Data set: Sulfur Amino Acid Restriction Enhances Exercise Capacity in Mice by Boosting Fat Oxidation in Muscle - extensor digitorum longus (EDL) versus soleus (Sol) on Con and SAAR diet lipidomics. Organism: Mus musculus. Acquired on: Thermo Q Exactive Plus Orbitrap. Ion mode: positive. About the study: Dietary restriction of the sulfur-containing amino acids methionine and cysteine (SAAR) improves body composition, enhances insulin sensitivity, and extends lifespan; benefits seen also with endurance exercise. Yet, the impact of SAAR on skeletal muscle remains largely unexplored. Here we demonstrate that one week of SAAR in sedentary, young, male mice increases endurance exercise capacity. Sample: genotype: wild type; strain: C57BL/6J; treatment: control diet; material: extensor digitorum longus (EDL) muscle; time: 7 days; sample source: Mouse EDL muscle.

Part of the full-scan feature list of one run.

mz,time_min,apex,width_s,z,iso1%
740.501,12.99,4.6e5,10,1,74
753.497,12.99,3.6e5,8,-,-
783.549,12.99,3.6e5,11,-,-
517.389,12.99,3.2e5,7,-,-
791.512,12.99,3.1e5,7,-,-
389.268,12.99,2.7e5,7,-,-
717.426,12.99,2.6e5,10,1,43
419.315,13.01,2.0e6,52,1,28
858.525,13.01,1.4e6,8,1,61
369.336,13.01,1.1e6,10,1,26
418.331,13.01,8.5e5,7,1,26
409.404,13.01,7.6e5,24,1,27
788.543,13.01,6.0e5,14,1,55
812.559,13.01,4.7e5,8,1,50
750.563,13.01,3.8e5,8,1,53
493.389,13.01,3.8e5,8,-,-
387.362,13.01,2.5e5,56,-,-
816.553,13.04,2.2e6,8,1,45
930.607,13.04,1.4e6,7,1,51
812.542,13.04,9.0e5,8,1,38
676.302,13.04,5.5e5,8,-,-
792.574,13.04,5.1e5,13,1,55
407.351,13.04,4.8e5,7,-,-
653.551,13.04,4.0e5,7,1,34
367.357,13.04,3.7e5,8,-,-
489.393,13.04,3.0e5,13,1,34
491.482,13.04,2.8e5,8,1,41
447.359,13.04,2.7e5,8,-,-
610.577,13.04,2.7e5,18,1,61
721.585,13.06,4.2e5,10,1,45
723.708,13.06,3.9e5,8,1,51
913.580,13.06,3.9e5,8,1,43
740.520,13.06,3.5e5,10,1,39
782.771,13.06,3.2e5,10,1,48
738.744,13.08,9.1e5,8,1,61
752.760,13.08,8.8e5,10,1,59
764.760,13.08,7.5e5,8,1,64
808.583,13.08,4.8e5,10,1,54
688.640,13.08,4.6e5,6,-,-
766.776,13.08,3.3e5,8,1,54
613.271,13.10,1.5e6,11,1,23
862.606,13.10,5.8e5,10,1,45
644.467,13.10,3.8e5,10,1,44
725.556,13.13,1.9e6,12,1,47
803.820,13.13,3.9e5,14,1,64
810.505,13.15,1.1e6,11,1,44
805.282,13.15,6.3e5,10,1,48
688.491,13.15,6.0e5,18,-,-
851.590,13.15,3.6e5,10,1,52
647.643,13.15,3.5e5,14,-,-
783.563,13.17,1.9e6,17,1,15
906.606,13.17,7.0e5,11,1,72
629.550,13.17,3.6e5,12,1,50
842.508,13.20,5.6e5,12,1,45
507.513,13.20,2.5e5,12,-,-
730.681,13.22,1.8e6,12,1,57
743.677,13.22,1.3e6,14,1,45
802.740,13.22,8.8e5,14,1,67
889.579,13.22,3.3e5,14,-,-
744.697,13.22,3.0e5,8,1,49
386.341,13.22,3.0e5,11,1,41
712.489,13.22,2.7e5,10,1,57
834.563,13.22,2.6e5,12,1,56
844.748,13.22,2.5e5,11,-,-
384.325,13.24,6.1e5,12,1,35
553.390,13.24,5.8e5,10,1,28
723.579,13.24,5.7e5,12,1,42
411.383,13.24,5.5e5,11,1,27
839.562,13.24,4.3e5,12,-,-
767.676,13.24,3.8e5,10,1,45
604.497,13.24,3.1e5,10,-,-
781.692,13.24,3.0e5,8,1,62
618.512,13.24,2.7e5,12,1,20
867.585,13.27,8.0e5,8,1,55
447.346,13.27,7.5e5,37,1,37
744.494,13.27,3.9e5,8,1,48
894.599,13.27,3.2e5,10,1,56
774.506,13.27,2.8e5,8,1,53
850.557,13.29,4.0e5,21,1,54
705.938,13.29,3.9e5,10,1,40
630.512,13.29,3.6e5,11,1,42
383.351,13.29,3.6e5,11,1,38
794.509,13.29,2.7e5,17,-,-
739.575,13.29,2.6e5,14,-,-
766.536,13.34,7.9e5,12,1,48
790.536,13.34,4.1e5,15,-,-
900.551,13.34,3.1e5,7,1,66
707.133,13.34,2.9e5,10,-,-
814.558,13.34,2.6e5,14,1,80
679.449,13.36,1.8e6,8,1,47
814.535,13.36,1.3e6,8,1,50
784.488,13.36,1.2e6,8,1,45
838.556,13.36,4.5e5,15,-,-
381.336,13.36,4.1e5,8,1,23
876.549,13.38,4.2e5,12,1,56
621.487,13.38,3.1e5,10,1,40
714.506,13.40,2.0e6,11,1,40
738.506,13.43,2.3e6,8,1,54
519.513,13.43,6.2e5,11,1,41
831.336,13.43,4.6e5,8,1,50
829.809,13.43,3.4e5,11,-,-
868.526,13.45,3.4e5,14,1,57
810.581,13.45,3.1e5,15,-,-
491.409,13.47,8.9e5,11,1,39
608.597,13.47,5.8e5,14,1,43
764.557,13.47,4.1e5,10,1,35
524.373,13.50,3.5e5,10,-,-
591.570,13.50,3.1e5,10,1,42
538.555,13.52,2.2e6,11,1,36
521.529,13.52,1.5e6,11,1,44
647.422,13.52,1.2e6,12,1,50
416.388,13.52,4.8e5,10,1,27
412.318,13.52,2.7e5,12,-,-
790.558,13.54,1.1e6,14,1,54
664.490,13.54,5.5e5,10,1,37
731.923,13.57,9.1e5,17,1,44
733.191,13.57,8.9e5,15,1,46
733.180,13.59,7.4e5,10,1,46
849.669,13.59,4.6e5,15,1,62
743.541,13.59,4.3e5,10,2,85
790.607,13.59,4.1e5,14,-,-
489.441,13.59,3.6e5,12,1,46
649.402,13.59,3.4e5,11,1,54
750.505,13.61,1.2e6,10,1,58
770.510,13.61,9.6e5,14,1,37
445.367,13.61,7.3e5,24,1,28
840.550,13.61,5.1e5,10,1,63
902.566,13.61,3.2e5,7,1,44
731.911,13.61,2.7e5,14,-,-
720.498,13.64,5.7e5,8,1,59
816.552,13.64,5.6e5,10,-,-
642.318,13.64,4.1e5,8,-,-
649.303,13.66,9.7e5,8,1,31
654.258,13.66,6.4e5,7,-,-
413.266,13.66,3.0e5,7,-,-
739.573,13.66,2.9e5,8,1,42
790.574,13.66,2.6e5,8,1,71
810.503,13.68,2.2e6,8,1,49
822.600,13.68,2.1e6,8,1,53
723.601,13.68,8.9e5,10,1,45
707.606,13.68,6.1e5,8,1,51
647.503,13.68,5.9e5,7,-,-
772.729,13.68,5.8e5,10,-,-
699.639,13.68,5.2e5,8,1,50
704.629,13.68,5.0e5,12,-,-
647.474,13.68,4.6e5,8,1,42
762.600,13.68,4.5e5,6,1,44
747.600,13.68,4.0e5,8,1,53
668.617,13.68,3.7e5,10,-,-
688.633,13.68,3.4e5,12,-,-
730.685,13.68,3.3e5,8,-,-
703.654,13.68,3.3e5,8,-,-
905.637,13.68,3.2e5,8,1,56
748.585,13.68,3.1e5,6,-,-
759.671,13.68,2.9e5,7,1,48
490.389,13.68,2.9e5,8,1,18
694.459,13.71,1.4e6,7,1,50
423.419,13.71,6.4e5,8,1,25
385.346,13.71,5.0e5,7,1,24
713.656,13.71,4.0e5,6,-,-
742.573,13.71,4.0e5,7,-,-
674.287,13.71,2.7e5,6,-,-
690.506,13.73,1.8e6,7,1,33
691.314,13.73,4.9e5,6,-,-
864.621,13.73,3.5e5,11,-,-
963.905,13.75,8.4e5,8,1,80
690.542,13.75,5.1e5,7,-,-
844.526,13.75,5.1e5,7,-,-
817.556,13.75,4.1e5,15,-,-
805.844,13.77,2.2e6,11,1,48
923.686,13.77,6.7e5,10,1,83
893.673,13.77,3.0e5,8,-,-
806.304,13.77,2.9e5,8,-,-
807.306,13.80,2.3e6,17,1,51
805.830,13.80,1.1e6,14,1,65
879.659,13.80,5.2e5,17,1,68
807.290,13.82,1.0e6,14,1,56
762.582,13.82,9.7e5,14,1,19
777.525,13.82,3.2e5,10,-,-
808.770,13.82,2.8e5,11,-,-
806.906,13.82,2.7e5,8,-,-
875.685,13.84,2.6e5,12,-,-
806.836,13.87,8.0e5,8,-,-
786.580,13.89,1.3e6,8,-,-
757.906,13.89,6.9e5,10,1,52
781.878,13.89,6.3e5,10,1,54
776.524,13.89,5.2e5,12,-,-
899.683,13.89,3.4e5,10,-,-
783.273,13.91,7.4e5,8,1,44
759.241,13.91,6.2e5,12,1,45
814.571,13.91,3.7e5,10,1,57
369.351,13.96,1.2e6,12,1,33
781.868,13.96,6.9e5,14,-,-
906.599,13.96,3.6e5,8,1,65
766.574,13.96,3.4e5,7,1,22
814.536,14.01,1.9e6,10,1,64
792.554,14.01,1.5e6,10,1,64
854.566,14.01,1.4e6,10,1,55
831.820,14.01,2.8e5,7,1,62
807.857,14.03,6.8e5,7,1,48
